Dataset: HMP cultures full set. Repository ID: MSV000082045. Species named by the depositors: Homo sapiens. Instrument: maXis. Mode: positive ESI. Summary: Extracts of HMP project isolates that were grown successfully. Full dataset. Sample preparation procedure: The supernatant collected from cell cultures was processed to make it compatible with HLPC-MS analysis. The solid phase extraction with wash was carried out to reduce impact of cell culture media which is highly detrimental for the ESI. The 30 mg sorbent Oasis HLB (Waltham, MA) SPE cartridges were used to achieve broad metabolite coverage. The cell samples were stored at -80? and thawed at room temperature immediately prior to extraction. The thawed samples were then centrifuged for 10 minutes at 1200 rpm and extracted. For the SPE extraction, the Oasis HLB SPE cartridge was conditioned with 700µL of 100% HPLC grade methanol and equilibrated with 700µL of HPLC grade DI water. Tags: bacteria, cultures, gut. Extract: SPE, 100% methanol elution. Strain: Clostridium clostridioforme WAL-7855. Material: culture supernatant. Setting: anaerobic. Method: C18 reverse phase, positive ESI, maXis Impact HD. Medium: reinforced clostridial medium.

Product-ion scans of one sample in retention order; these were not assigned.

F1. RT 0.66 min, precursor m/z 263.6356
84.0432	743
84.0761	183
86.0977	414
95.0629	68
110.0708	728
111.0694	104
113.0696	136
115.0864	70
129.1034	147
136.0633	70
141.0656	90
143.1177	124
157.1409	72
161.0901	84
169.0543	113
182.1312	79
185.1326	84
188.0892	84
199.1160	129
209.0968	72
210.1028	145
227.1156	999
228.1171	106
228.1446	77
242.1487	75
247.1378	102
254.1459	97
255.1330	66

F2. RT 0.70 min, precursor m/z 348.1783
84.0782	153
86.0567	141
86.0958	360
110.0707	999
111.0738	175
117.0662	110
119.0708	119
120.0792	201
124.0392	357
129.1057	119
130.0487	144
144.0849	113
147.0758	306
166.0506	113
175.1165	175
207.0833	354
227.1004	328
230.1246	110
235.1087	184
236.0879	116
244.0996	170
244.1318	478
252.1037	461
291.1290	195
321.1259	150
339.1454	294
346.1351	130
346.1776	113

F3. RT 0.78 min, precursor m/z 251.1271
84.0797	75
91.0531	156
107.0458	68
112.0862	54
113.0721	49
117.0765	58
119.0481	133
123.0431	42
129.1100	68
135.0687	141
136.0753	999
137.0749	95
147.0917	72
157.1081	100
165.0537	137
182.0830	225
188.1041	79

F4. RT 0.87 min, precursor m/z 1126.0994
146.0600	138
188.0713	899
189.0732	105
205.0972	999
206.1013	109
922.0105	512
923.0192	81

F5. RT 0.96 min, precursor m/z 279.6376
84.0806	126
91.0490	51
110.0744	43
115.0840	42
119.0497	43
120.0795	52
123.0451	75
130.1002	57
136.0755	999
137.0761	58
155.0852	47
165.0561	70
166.0536	45
169.1034	42
197.1051	312
198.1035	67
214.1286	336
215.1358	43

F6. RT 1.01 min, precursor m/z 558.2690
110.0694	56
112.0855	95
136.0755	374
143.0823	144
150.0139	41
155.0816	61
170.0701	55
172.1066	43
185.0653	48
193.0943	65
197.1063	107
203.1398	41
209.0931	78
232.1403	115
275.1376	60
321.1559	78
331.1638	79
373.2099	65
395.1970	51
398.6906	42
399.2353	46
430.2310	75
474.2582	70
510.2930	45
555.5918	42
556.2351	61
556.2827	47
558.2668	999

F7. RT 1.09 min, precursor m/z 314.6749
84.0825	223
86.0945	804
102.0543	291
107.0544	141
110.0723	345
112.0848	472
116.0724	191
120.0819	472
123.0565	136
127.0853	309
129.1136	145
130.0672	699
143.1179	999
155.0806	218
156.1171	132
158.0809	136
159.0793	164
166.1002	145
169.0986	145
175.1159	141
181.1012	263
203.1096	154
215.1381	195
221.1129	154
230.1246	173
253.1641	136
272.1888	209
298.1521	281

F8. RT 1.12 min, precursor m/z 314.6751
84.0788	142
86.0944	640
102.0533	106
110.0256	91
114.0753	91
116.0722	172
125.0691	163
129.1012	184
130.0585	91
139.0906	94
141.0632	118
143.1173	999
152.0543	91
158.0977	127
159.0919	118
160.0837	103
166.0596	94
170.0592	160
171.1134	112
177.1004	136
177.1259	94
187.0720	91
211.1063	94
215.1399	245
230.1227	305
248.0676	127
298.1507	163
304.1656	106

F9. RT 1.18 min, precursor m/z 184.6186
83.0579	65
86.0966	114
90.9463	60
99.9468	65
110.0714	999
111.0760	143
115.9663	91
118.9383	68
123.0897	60
125.0642	62
133.9765	62
136.0475	60
137.0992	73
139.0807	60
139.1265	55
141.9573	42
148.9606	114
151.0230	57
156.0746	52
159.9646	75
161.9658	42
163.1095	49
164.9731	81
166.0611	52
166.0851	114
183.1108	44

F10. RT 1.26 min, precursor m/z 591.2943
110.0709	179
127.0865	84
128.0693	81
129.1051	79
157.0979	68
178.1366	137
185.0916	123
217.0803	60
223.1539	242
226.0852	65
235.0910	66
239.1456	99
251.1532	66
259.1053	79
294.1662	61
332.1443	226
379.2039	78
386.2061	74
424.7180	73
455.2242	94
474.2507	99
503.7648	79
509.2562	63
517.7633	124
568.2837	87
568.6109	65
589.7722	74
591.2933	999

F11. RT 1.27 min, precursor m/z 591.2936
84.0790	44
110.0711	176
129.1006	92
157.1007	50
178.1322	95
185.0920	81
223.1562	128
225.1247	80
235.0960	53
239.1516	70
240.1344	68
251.1527	156
316.1523	110
332.1498	188
333.1554	125
361.1977	45
362.1923	50
382.1332	51
387.1366	47
410.2012	54
424.7181	49
425.2237	69
425.7218	53
517.7715	79
518.2751	64
582.2959	50
582.7784	47
591.2941	999

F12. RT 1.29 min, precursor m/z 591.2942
110.0687	163
129.1002	164
138.0705	101
138.1296	56
151.0525	48
159.0820	76
178.1332	223
189.0908	79
198.1411	48
215.1089	48
223.1558	146
224.1611	69
251.1588	130
286.1398	51
302.1799	62
325.1682	62
332.1457	196
353.1904	78
373.3689	57
379.2162	50
388.7505	66
412.2255	72
416.7278	57
426.2454	56
474.2420	69
584.2302	64
589.2996	83
591.2958	999

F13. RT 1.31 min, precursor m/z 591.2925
84.0457	72
114.0566	75
120.0828	83
129.1006	60
147.0901	63
164.1100	58
189.0890	68
223.1523	120
240.1347	83
251.1516	67
310.9607	65
322.0333	58
332.1458	365
338.1337	58
361.1696	58
361.1974	103
373.6772	58
379.1020	63
425.7133	80
439.6739	58
448.2220	60
458.5312	73
513.7160	82
526.0200	72
583.2914	62
588.3999	65
588.7535	65
591.2965	999

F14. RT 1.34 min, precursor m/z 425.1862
95.0565	36
110.0699	145
112.0835	40
115.0517	36
129.1008	45
136.0753	286
138.0683	34
143.1173	33
148.0744	36
165.0750	97
171.0740	45
189.0779	59
190.0624	135
208.1023	45
215.9761	37
217.0709	78
235.0815	173
236.0776	44
262.1176	49
292.1064	83
334.6547	47
340.1331	43
343.1698	65
343.6528	261
344.1538	49
388.1467	44
423.1548	35
425.1838	999

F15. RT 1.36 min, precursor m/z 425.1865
110.0724	30
129.1021	49
130.0630	46
136.0712	81
142.0549	46
144.0791	49
156.0752	34
166.0816	42
189.0793	49
190.0613	72
197.1017	38
211.1438	33
217.0997	68
235.0821	211
236.0839	43
253.1185	90
262.1160	70
291.1086	37
292.1059	46
295.1555	34
331.1157	44
343.1788	31
343.6523	161
344.6558	41
391.1849	39
411.1911	61
422.7036	34
425.1844	999

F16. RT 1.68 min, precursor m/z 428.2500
84.0812	178
127.0624	126
127.0863	169
129.0997	130
155.0835	437
156.0819	154
158.0986	261
168.0799	167
169.1259	154
198.1091	109
214.0857	106
216.1193	148
217.1255	100
226.1503	98
254.1502	367
265.8300	106
310.2243	104
325.2234	115
329.1812	847
330.1873	211
343.1671	582
346.1914	98
353.2218	211
391.1901	447
392.1857	152
410.1856	106
426.2305	172
428.2537	999

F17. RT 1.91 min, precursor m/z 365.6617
86.0943	190
100.0368	151
110.0752	254
112.0867	283
115.0869	132
120.0819	254
123.0432	119
127.0896	141
128.0275	141
129.0963	170
130.0873	116
136.0753	999
140.0820	180
145.0614	370
147.0600	141
173.0567	206
182.0802	475
252.1205	247
254.1222	193
261.1285	132
275.1520	132
285.1441	398
288.8415	119
297.0530	129
297.1809	122
308.1435	206
343.1589	132
345.0777	161

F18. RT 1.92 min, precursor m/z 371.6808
76.0411	76
82.0684	86
88.0409	88
91.0528	209
112.0848	156
119.0487	247
136.0746	999
140.0818	73
142.0526	86
147.0420	76
156.0778	126
157.1099	81
159.0929	88
185.1284	330
186.1287	103
197.1052	86
202.1316	73
223.1296	96
239.0996	192
275.1557	116
276.9837	76
292.1780	212
301.0359	101
319.1165	91
320.1803	116
330.6664	154
347.1131	227
370.1321	88

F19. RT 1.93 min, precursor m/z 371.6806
86.0946	340
112.0870	107
115.0892	93
119.0472	239
120.0831	110
136.0741	930
140.1068	132
157.1331	192
185.1265	999
186.1297	307
195.1170	220
211.1510	110
233.1283	102
239.1009	143
251.1007	96
252.1412	132
263.1385	110
275.1885	104
281.1058	135
300.2067	99
308.1840	102
312.8885	115
319.1215	93
320.1696	148
334.8629	93
345.6987	96
347.1101	99
357.7013	99

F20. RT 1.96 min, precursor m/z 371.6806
84.0781	172
86.0940	311
110.0678	134
112.0549	88
124.0721	88
129.1023	131
136.0759	999
137.0800	110
140.1069	105
148.0758	84
155.0845	122
157.1289	177
165.0520	93
167.0831	88
185.1296	691
186.1295	289
188.1070	155
233.1293	122
252.1358	146
254.1541	141
292.1814	139
315.1594	86
320.1704	146
342.1869	117
347.6995	112
355.1878	143
356.1814	96
370.1432	91

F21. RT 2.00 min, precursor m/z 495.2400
84.0783	51
86.0974	129
95.0581	69
127.0844	118
129.1000	173
136.0758	115
157.0883	53
159.0891	50
161.0362	47
171.1109	50
173.0915	256
230.1128	331
240.1643	62
250.1558	85
259.1152	999
260.1184	120
283.0884	53
311.1183	47
336.1511	61
337.1517	61
368.1980	52
378.1434	51
408.6808	50
414.7070	66
437.1383	85
459.9277	56
475.4301	61
492.2481	62

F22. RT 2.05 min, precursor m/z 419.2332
86.0580	218
86.0962	186
110.0690	112
112.0878	132
127.0852	640
129.1000	254
136.0798	139
138.0592	153
140.0811	119
143.0798	236
155.0820	352
156.0788	144
169.1126	159
171.0786	283
171.1179	119
187.1065	999
197.1029	296
214.1320	215
244.1279	500
262.1089	139
301.1092	115
312.1871	312
318.1841	162
355.2003	128
356.2059	119
384.2046	162
385.1976	128
410.2256	119

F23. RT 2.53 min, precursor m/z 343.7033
86.0962	47
112.0862	130
120.0811	106
127.0867	113
142.0976	324
155.0817	96
156.0948	217
157.1078	68
169.1082	241
183.1495	51
186.1354	155
197.1037	104
214.1304	382
217.1335	62
229.1552	999
230.1583	136
311.1840	103

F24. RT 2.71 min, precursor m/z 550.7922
120.0807	41
127.0864	48
133.0607	64
136.0754	251
155.0813	170
183.1495	86
213.0874	75
217.1341	120
230.1136	999
231.1162	110
235.1440	173
245.1284	75
263.1390	69
337.2227	116
365.2187	185
399.2039	41

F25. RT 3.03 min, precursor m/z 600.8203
86.0960	999
116.0689	208
120.0793	599
126.0574	135
127.0864	208
136.0724	192
155.0895	200
185.0718	175
197.1290	143
199.0863	188
219.1451	139
229.0908	135
229.1466	167
230.1584	224
245.1081	139
263.1379	273
288.2181	167
311.1726	135
323.1716	159
348.6907	159
367.1389	159
383.2295	705
384.2284	188
399.2114	139
411.2295	212
426.2511	171
526.2655	151
598.2459	184

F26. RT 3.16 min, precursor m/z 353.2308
86.0033	57
106.0711	94
121.0848	69
128.0665	60
133.0672	97
142.0747	75
146.0562	75
159.1205	107
169.1060	50
176.1069	60
181.0487	91
189.1261	116
240.0238	60
246.1319	75
249.0530	57
259.0565	60
270.1228	75
274.1491	53
289.1942	66
293.1716	110
303.1267	69
307.0772	79
309.0258	69
333.1112	53
333.2191	66
351.1696	116
351.2140	229
353.2302	999

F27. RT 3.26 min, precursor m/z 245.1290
87.0876	106
95.0858	114
115.9964	98
116.0668	86
116.0768	114
120.0796	106
120.1267	102
120.1446	86
125.0569	61
129.1019	102
137.0652	147
154.0682	114
176.0709	122
178.9502	94
194.0908	102
197.1324	57
198.1389	126
217.1347	65
219.0682	110
230.0644	82
233.9571	61
243.1481	94
245.1317	999

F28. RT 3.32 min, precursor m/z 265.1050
81.0676	122
86.9707	99
101.0901	107
121.0795	150
136.0609	87
138.0296	154
155.0870	79
156.0915	67
157.0038	138
166.0905	91
173.0729	75
194.0323	99
208.8494	75
223.1811	118
225.0381	162
236.1748	115
241.1219	217
247.0566	67
247.1451	130
249.1664	67
265.1053	999

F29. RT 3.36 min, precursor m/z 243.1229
86.0978	171
109.1014	62
113.0597	999
120.0791	68
148.0736	137
152.0113	72
154.0753	82
157.1533	86
172.1238	123
183.1723	82
195.9436	86
211.1466	55
224.0257	75
225.1019	75
226.1664	62
227.1543	72

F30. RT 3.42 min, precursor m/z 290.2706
110.9790	118
116.9764	100
118.0858	144
122.0823	96
123.1153	96
146.0730	107
148.9912	85
155.9724	88
197.9251	55
216.1502	92
233.1340	88
234.1969	74
235.2108	125
242.2488	221
245.0861	77
248.1316	59
249.1790	100
251.1437	88
253.0493	77
272.1850	96
283.0853	63
287.0783	44
288.2841	103
290.2717	999

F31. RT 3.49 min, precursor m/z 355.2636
95.0846	175
107.0835	170
124.0765	228
126.0882	141
134.0544	141
135.1163	131
142.0761	131
143.0881	165
145.0977	136
146.1033	296
159.0921	252
173.1347	165
179.1133	121
186.9149	126
193.1586	126
209.1291	131
211.1455	126
225.1592	141
227.1783	262
229.0001	141
237.1078	141
242.1571	141
270.1785	209
273.1603	131
289.1111	320
307.0570	155
353.2276	175
355.2684	999

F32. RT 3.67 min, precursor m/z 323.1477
132.0089	71
160.9868	74
161.0110	59
172.9116	65
176.9936	77
185.0945	49
185.1405	62
186.1018	68
200.0007	133
267.1031	102
269.1448	74
289.1089	62
297.0029	121
299.1376	49
303.1130	53
303.2979	59
304.1515	114
305.1290	71
317.1045	250
317.1469	62
323.1482	999

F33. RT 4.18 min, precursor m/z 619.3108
81.0323	115
98.9834	415
109.0253	138
127.0387	124
171.0044	162
173.0221	232
207.0045	446
208.0103	93
210.9162	106
241.9479	93
243.0267	160
245.0436	129
246.9215	199
248.9133	77
271.0158	81
281.0410	464
285.2373	106
289.9256	81
303.1242	101
317.0673	999
318.0636	104
331.9597	113
351.9581	111
393.9764	140
413.9734	97
475.9970	88
477.9897	172
540.0081	153

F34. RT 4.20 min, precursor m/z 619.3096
98.9827	329
109.0273	266
140.9989	139
171.0073	139
204.9743	193
207.0054	388
212.9115	169
213.0046	123
223.9359	126
229.9201	146
243.0251	285
243.9404	143
245.0429	239
247.9322	259
248.9114	120
250.9055	116
281.0258	143
281.0450	163
287.9463	199
290.9294	136
317.0671	999
318.0698	259
331.9479	159
475.9731	113
476.0063	126
477.3277	126
540.0168	123
601.3150	116

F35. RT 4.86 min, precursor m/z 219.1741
118.0317	29
119.0873	44
144.0929	68
149.1332	61
159.0753	61
161.9826	42
162.1373	53
189.1128	37
191.1189	57
196.0045	53
202.1258	50
203.1223	37
204.0097	66
219.1761	999

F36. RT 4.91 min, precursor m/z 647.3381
81.0332	82
97.0297	49
98.9833	436
105.0568	61
109.0281	294
109.0713	79
110.0315	86
127.0395	248
140.9951	51
155.0070	84
165.0165	59
170.9995	80
172.9948	119
173.0197	324
183.0038	79
207.0053	408
225.0172	66
243.0296	278
243.9801	49
281.0468	443
286.9712	49
313.2684	87
314.2751	56
317.0627	999
318.0728	168
392.1211	70
424.9728	58
455.1591	52

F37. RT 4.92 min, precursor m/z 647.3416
81.0352	40
98.9834	224
109.0280	221
127.0397	140
128.0407	49
155.0106	60
171.0007	48
173.0234	221
207.0059	372
225.0103	50
243.0274	196
281.0446	395
299.0449	60
313.2750	106
317.0648	999
318.0695	114
319.0710	48

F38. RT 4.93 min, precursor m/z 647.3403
81.0344	66
98.9843	191
101.0223	40
109.0302	64
127.0402	100
155.0112	40
171.0075	41
173.0196	216
183.0015	45
207.0045	232
208.0068	47
225.0132	100
243.0303	187
245.0496	46
281.0417	422
282.0452	42
299.0498	43
313.2779	162
314.2817	43
317.0645	999
318.0648	73

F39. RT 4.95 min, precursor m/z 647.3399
98.9817	393
109.0312	125
127.0394	191
136.9899	90
140.9931	90
155.0083	101
155.1022	108
171.0045	202
173.0217	466
182.9727	87
207.0076	393
225.0272	90
239.0921	101
243.0244	146
281.0323	167
299.0548	87
317.0636	999
320.9809	87
332.9911	108
340.9940	101
399.0367	87
423.4381	90
427.1267	104
485.1699	90
488.5758	101
539.9572	104
590.2587	94
604.9872	108

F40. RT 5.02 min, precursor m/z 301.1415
111.0746	54
124.8430	41
128.0585	51
129.1026	54
140.9845	57
144.0756	46
152.0386	73
169.0216	46
169.1071	65
205.9547	79
226.1366	54
245.0823	70
261.0315	62
274.2325	68
276.2561	65
276.8753	70
281.1160	65
283.2009	89
297.0371	111
301.1407	999

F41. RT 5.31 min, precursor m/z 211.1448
86.0922	58
95.0821	17
98.0593	50
99.0685	11
114.0935	15
123.0821	12
126.0790	14
138.1246	46
140.0942	11
140.1511	19
149.0181	14
149.9362	19
152.0738	11
154.0719	11
155.0833	7
164.0453	13
174.0963	16
183.1479	146
184.1496	7
186.9245	7
188.9658	9
189.0860	11
206.0523	21
211.1457	999

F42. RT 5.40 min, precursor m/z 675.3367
81.0331	78
97.0263	41
98.0606	48
98.9836	261
109.0248	99
127.0384	112
171.0077	91
173.0224	225
207.0065	469
211.1498	41
218.0703	41
225.0142	51
243.0287	80
257.0391	43
281.0400	360
282.0510	129
289.1046	69
299.0598	43
302.9637	45
317.0656	999
318.0599	284
320.0590	46
420.0848	43
422.9731	43
478.3160	76
481.1797	43
553.0076	48
594.7416	57

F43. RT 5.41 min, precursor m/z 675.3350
98.9842	122
109.0297	112
127.0389	58
136.0785	42
155.0064	66
173.0212	314
207.0022	250
243.0254	124
281.0450	428
282.0664	47
317.0656	999
318.0679	87
319.0646	71
555.4666	42
673.4117	52

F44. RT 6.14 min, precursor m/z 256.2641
84.9590	55
88.0776	64
111.1082	70
115.9650	47
128.0533	55
131.0013	73
136.0185	50
144.1048	61
165.9788	82
167.0521	47
173.1336	58
197.1257	53
203.1377	102
230.9646	67
232.9293	35
237.2212	73
256.2651	999

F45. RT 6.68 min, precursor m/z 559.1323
160.9094	21
165.0690	22
166.9858	24
167.0552	22
192.0012	24
205.0987	23
206.8943	24
208.9837	28
223.0669	28
224.0695	36
225.0569	58
228.0433	37
231.0173	25
269.0010	24
281.0211	23
300.0555	32
301.0712	37
302.8801	22
318.8147	21
351.0441	22
357.0709	44
360.0602	24
371.1011	22
372.0854	37
373.1081	51
374.1025	23
519.8641	24
559.1330	999

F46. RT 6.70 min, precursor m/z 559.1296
97.0674	16
211.1452	18
219.1129	21
223.0691	21
224.0553	26
225.0658	25
226.0512	24
227.0265	24
228.0397	16
230.9932	19
267.9977	16
286.0157	16
301.2163	56
302.0641	19
330.4035	22
347.9048	19
356.0621	27
357.0687	53
358.0701	27
372.1092	29
373.0995	64
375.1223	19
378.8117	17
384.8797	16
393.9318	22
507.4963	19
511.0111	18
559.1317	999

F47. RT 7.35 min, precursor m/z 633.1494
80.9475	42
136.9529	21
140.0295	21
144.9952	24
209.0146	46
223.0594	30
225.0414	46
226.0423	31
242.8315	21
267.1171	28
268.9757	34
288.7885	21
299.0604	33
303.0200	23
342.9906	21
357.0687	55
371.1021	28
373.0720	21
373.1062	87
375.0845	21
429.0929	35
431.0866	30
446.1284	44
447.1195	25
491.3705	21
620.3328	30
629.4549	21
633.1507	999

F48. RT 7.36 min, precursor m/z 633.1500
158.9827	16
223.0683	19
225.0680	56
226.0419	18
228.9879	16
229.0442	23
281.0635	16
283.0375	16
299.0761	44
301.0544	18
304.0336	20
355.0727	40
356.0756	66
357.0695	29
360.0372	16
371.1011	73
372.1034	69
373.0972	63
386.7088	19
391.9764	16
393.8651	17
400.9698	20
415.2869	17
563.3407	16
570.8751	20
611.0781	20
630.5868	17
633.1530	999

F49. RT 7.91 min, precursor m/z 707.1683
207.0322	22
223.0630	38
225.0446	69
226.0392	24
268.0133	22
268.9740	32
283.0272	25
287.0073	26
298.0797	20
299.0841	82
300.0572	58
301.0609	32
355.0814	36
357.0678	73
358.0735	22
359.0253	28
361.0274	41
371.0743	23
371.1117	31
372.0986	48
373.0995	71
395.9688	21
429.0912	29
430.0939	28
431.0847	50
446.1193	37
447.1118	31
707.1710	999

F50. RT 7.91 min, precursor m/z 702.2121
91.0583	168
167.0569	268
184.8867	134
209.0045	192
223.0667	419
224.0669	281
225.0451	580
226.0416	240
227.0237	192
227.0459	148
267.0017	192
281.0544	192
283.0349	199
285.0119	371
297.0842	264
299.0629	759
300.0600	130
341.0044	130
355.0696	999
359.0278	436
360.0287	285
371.1008	659
372.1029	450
429.0929	374
430.0905	203
431.0806	168
445.1152	319
446.1220	333

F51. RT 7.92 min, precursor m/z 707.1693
91.0555	36
149.0451	22
180.9128	22
192.9996	22
223.0643	46
225.0523	42
226.0504	26
227.0587	22
267.0132	22
281.0539	33
285.0095	28
299.0839	39
300.0773	33
309.2187	28
355.0663	85
358.0711	43
360.7802	22
371.0895	71
372.0826	25
373.0956	60
374.1157	25
431.0838	51
445.1065	23
446.1265	25
449.1081	37
465.1721	24
693.3627	22
707.1698	999
